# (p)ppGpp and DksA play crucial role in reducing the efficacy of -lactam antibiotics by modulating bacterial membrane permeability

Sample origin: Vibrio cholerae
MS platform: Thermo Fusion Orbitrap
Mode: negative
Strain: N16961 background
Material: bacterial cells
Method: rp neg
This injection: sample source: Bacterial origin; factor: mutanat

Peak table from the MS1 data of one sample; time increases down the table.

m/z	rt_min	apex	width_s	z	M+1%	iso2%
629.138	4.33	1.3e4	7	-	-	-
190.018	4.33	1.1e4	12	-	-	-
625.631	4.33	1.0e4	7	-	-	-
649.144	4.33	8.0e3	16	-	-	-
644.101	4.33	6.7e3	7	-	-	-
256.822	4.33	5.1e3	41	-	-	-
191.855	4.36	1.3e4	27	-	-	-
615.141	4.36	7.1e3	12	-	-	-
158.046	4.36	4.4e3	34	-	-	-
216.880	4.36	4.1e3	21	-	-	-
617.226	4.36	3.3e3	35	-	-	-
316.152	4.39	2.9e4	11	-	-	-
404.051	4.39	2.1e4	7	-	-	-
91.011	4.39	1.2e4	19	-	-	-
594.656	4.39	1.2e4	5	-	-	-
334.049	4.39	1.1e4	11	-	-	-
495.046	4.39	7.9e3	7	-	-	-
607.670	4.42	1.6e4	7	-	-	-
173.045	4.42	4.2e3	28	-	-	-
91.014	4.45	2.1e4	42	-	-	-
584.174	4.48	2.8e4	12	2	50	-
346.162	4.48	2.3e4	12	-	-	-
274.141	4.48	1.4e4	9	-	-	-
257.078	4.48	1.3e4	11	-	-	-
180.033	4.48	7.0e3	9	-	-	-
159.007	4.48	4.4e3	35	-	-	-
155.035	4.48	3.7e3	16	-	-	-
90.993	4.51	1.6e4	12	-	-	-
610.630	4.51	1.4e4	16	2	54	-
275.906	4.51	1.1e4	183	-	-	-
459.647	4.51	5.9e3	21	-	-	-
174.829	4.51	4.8e3	44	-	-	-
94.925	4.51	4.5e3	41	-	-	-
330.167	4.53	1.9e4	5	-	-	-
760.255	4.53	1.3e4	7	-	-	-
160.844	4.53	6.5e3	65	-	-	-
193.035	4.53	4.7e3	25	-	-	-
248.887	4.53	4.1e3	23	-	-	-
292.909	4.53	4.0e3	30	-	-	-
187.061	4.53	3.8e3	25	-	-	-
159.986	4.53	3.5e3	16	-	-	-
88.988	4.53	3.4e3	18	-	-	-
286.177	4.56	3.8e4	5	-	-	-
470.563	4.56	9.9e3	9	-	-	-
143.865	4.56	5.4e3	80	-	-	-
391.897	4.56	5.3e3	25	-	-	-
401.853	4.56	4.0e3	11	-	-	-
365.849	4.56	3.2e3	19	-	-	-
360.178	4.59	3.7e4	7	-	-	-
409.006	4.59	1.4e4	19	2	41	-
210.950	4.59	8.7e3	136	-	-	-
201.906	4.59	6.7e3	250	-	-	-
444.467	4.59	5.3e3	14	-	-	-
262.912	4.59	4.6e3	18	-	-	-
199.887	4.59	4.5e3	25	-	-	-
343.867	4.59	3.7e3	12	-	-	-
140.035	4.59	3.1e3	19	-	-	-
188.861	4.59	2.9e3	18	-	-	-
316.188	4.62	1.7e4	7	-	-	-
208.936	4.62	7.5e3	19	-	-	-
179.035	4.62	6.5e3	34	-	-	-
324.881	4.62	5.3e3	23	-	-	-
141.019	4.62	4.7e3	28	-	-	-
297.901	4.62	4.2e3	23	-	-	-
98.956	4.62	3.8e3	27	-	-	-
199.098	4.62	3.5e3	18	-	-	-
219.863	4.62	3.2e3	19	-	-	-
288.157	4.65	1.6e4	7	-	-	-
320.887	4.65	6.9e3	246	-	-	-
269.845	4.65	5.3e3	48	-	-	-
302.899	4.65	5.1e3	51	-	-	-
245.895	4.65	4.8e3	25	-	-	-
185.118	4.65	3.8e3	32	-	-	-
330.899	4.65	3.4e3	25	-	-	-
311.944	4.65	3.4e3	14	-	-	-
244.130	4.68	1.9e4	11	-	-	-
602.672	4.68	9.4e3	16	-	-	-
258.819	4.68	4.4e3	30	-	-	-
88.012	4.68	3.9e3	18	-	-	-
142.975	4.68	3.6e3	19	-	-	-
208.935	4.68	3.5e3	16	-	-	-
112.023	4.68	3.4e3	12	-	-	-
107.994	4.68	2.6e3	12	-	-	-
267.848	4.71	2.8e4	96	-	-	-
325.862	4.71	1.6e4	223	-	-	-
663.227	4.71	1.0e4	12	-	-	-
90.773	4.71	9.0e3	35	-	-	-
91.235	4.71	8.9e3	34	-	-	-
136.863	4.71	7.9e3	11	-	-	-
325.901	4.71	5.1e3	147	-	-	-
365.889	4.71	4.7e3	23	-	-	-
257.955	4.71	4.3e3	18	-	-	-
192.959	4.71	4.3e3	23	-	-	-
460.856	4.71	4.2e3	21	-	-	-
306.924	4.71	4.1e3	18	-	-	-
307.896	4.71	4.1e3	21	-	-	-
174.829	4.71	4.0e3	27	-	-	-
163.847	4.71	3.9e3	16	-	-	-
246.965	4.71	3.1e3	14	-	-	-
82.972	4.74	3.7e4	92	-	-	-
223.963	4.74	4.7e3	53	-	-	-
191.931	4.74	4.6e3	23	-	-	-
442.894	4.74	4.4e3	14	-	-	-
216.937	4.74	4.0e3	23	-	-	-
177.040	4.74	3.8e3	12	-	-	-
76.012	4.74	3.4e3	18	-	-	-
131.944	4.74	2.8e3	11	-	-	-
633.217	4.77	2.1e4	7	-	-	-
327.118	4.77	8.1e3	7	-	-	-
420.841	4.77	5.5e3	66	-	-	-
196.944	4.77	4.9e3	76	-	-	-
479.869	4.77	4.8e3	19	-	-	-
418.916	4.77	4.7e3	23	-	-	-
537.901	4.77	4.5e3	14	-	-	-
73.029	4.77	4.0e3	14	-	-	-
101.934	4.77	3.8e3	21	-	-	-
271.835	4.77	3.5e3	14	-	-	-
588.898	4.77	3.4e3	18	-	-	-
488.829	4.77	3.3e3	9	-	-	-
162.893	4.77	3.1e3	19	-	-	-
535.085	4.80	2.3e4	18	2	50	-
561.541	4.80	1.3e4	14	2	35	-
103.920	4.80	9.6e3	108	-	-	-
115.015	4.80	4.3e3	65	-	-	-
263.956	4.80	4.2e3	23	-	-	-
530.866	4.80	3.8e3	21	-	-	-
201.889	4.80	3.7e3	30	-	-	-
208.932	4.80	2.8e3	16	-	-	-
150.983	4.83	1.4e4	144	-	-	-
163.929	4.83	6.7e3	51	-	-	-
264.935	4.83	6.2e3	39	-	-	-
582.881	4.83	5.0e3	23	-	-	-
308.916	4.83	4.7e3	14	-	-	-
118.992	4.83	4.7e3	117	-	-	-
128.878	4.83	4.3e3	23	-	-	-
379.931	4.83	4.1e3	14	-	-	-
325.906	4.83	4.1e3	21	-	-	-
155.035	4.83	3.7e3	14	-	-	-
146.987	4.83	3.1e3	19	-	-	-
472.103	4.86	2.5e4	7	-	-	-
375.878	4.86	1.5e4	154	-	-	-
134.866	4.86	1.4e4	161	-	-	-
302.172	4.86	1.2e4	23	-	-	-
194.924	4.86	1.0e4	177	-	-	-
260.916	4.86	9.6e3	25	-	-	-
136.863	4.86	7.5e3	11	-	-	-
421.884	4.86	6.6e3	179	-	-	-
225.927	4.86	4.6e3	25	-	-	-
144.066	4.89	1.4e4	156	-	-	-
208.936	4.89	7.2e3	9	-	-	-
314.172	4.89	4.0e3	9	-	-	-
282.941	4.89	3.7e3	23	-	-	-
146.932	4.89	3.1e3	19	-	-	-
286.091	4.92	2.9e4	5	-	-	-
91.014	4.92	1.3e4	37	-	-	-
502.252	4.92	6.1e3	11	-	-	-
285.001	4.92	4.2e3	42	-	-	-
214.880	4.95	3.7e4	16	-	-	-
197.808	4.95	3.3e4	9	-	-	-
259.816	4.95	2.7e4	37	-	-	-
195.811	4.95	2.4e4	9	-	-	-
163.038	4.95	2.3e4	7	-	-	-
199.805	4.95	1.8e4	9	-	-	-
410.990	4.95	1.6e4	5	-	-	-
191.855	4.95	1.4e4	39	-	-	-
195.855	4.95	8.3e3	11	-	-	-
253.827	4.95	5.8e3	62	-	-	-
224.999	4.95	3.7e3	18	-	-	-
343.003	4.98	3.4e4	7	-	-	-
164.836	4.98	3.3e4	35	-	-	-
315.833	4.98	2.1e4	46	-	-	-
168.836	4.98	1.6e4	238	-	-	-
216.877	4.98	1.4e4	12	-	-	-
245.114	4.98	1.2e4	7	-	-	-
141.868	4.98	1.1e4	11	-	-	-
327.859	4.98	7.7e3	76	-	-	-
197.852	4.98	7.7e3	18	-	-	-
158.847	4.98	7.0e3	16	-	-	-
167.837	4.98	6.7e3	48	-	-	-
172.832	4.98	5.4e3	229	-	-	-
282.841	4.98	5.1e3	18	-	-	-
256.822	4.98	4.8e3	14	-	-	-
172.958	4.98	4.0e3	19	-	-	-
161.876	4.98	3.7e3	25	-	-	-
136.863	5.01	6.1e3	7	-	-	-
216.880	5.01	5.0e3	64	-	-	-
155.071	5.01	4.4e3	48	-	-	-
249.964	5.01	4.3e3	18	-	-	-
187.061	5.04	3.2e4	9	-	-	-
662.158	5.04	3.2e4	5	-	-	-
316.152	5.04	2.5e4	12	-	-	-
330.167	5.04	1.8e4	16	-	-	-
114.019	5.04	5.4e3	225	-	-	-
177.041	5.04	4.3e3	53	-	-	-
403.879	5.04	4.3e3	64	-	-	-
173.045	5.04	3.2e3	25	-	-	-
163.847	5.04	3.1e3	18	-	-	-
192.929	5.07	2.8e4	398	-	-	-
207.919	5.07	1.9e4	248	-	-	-
209.919	5.07	8.4e3	51	-	-	-
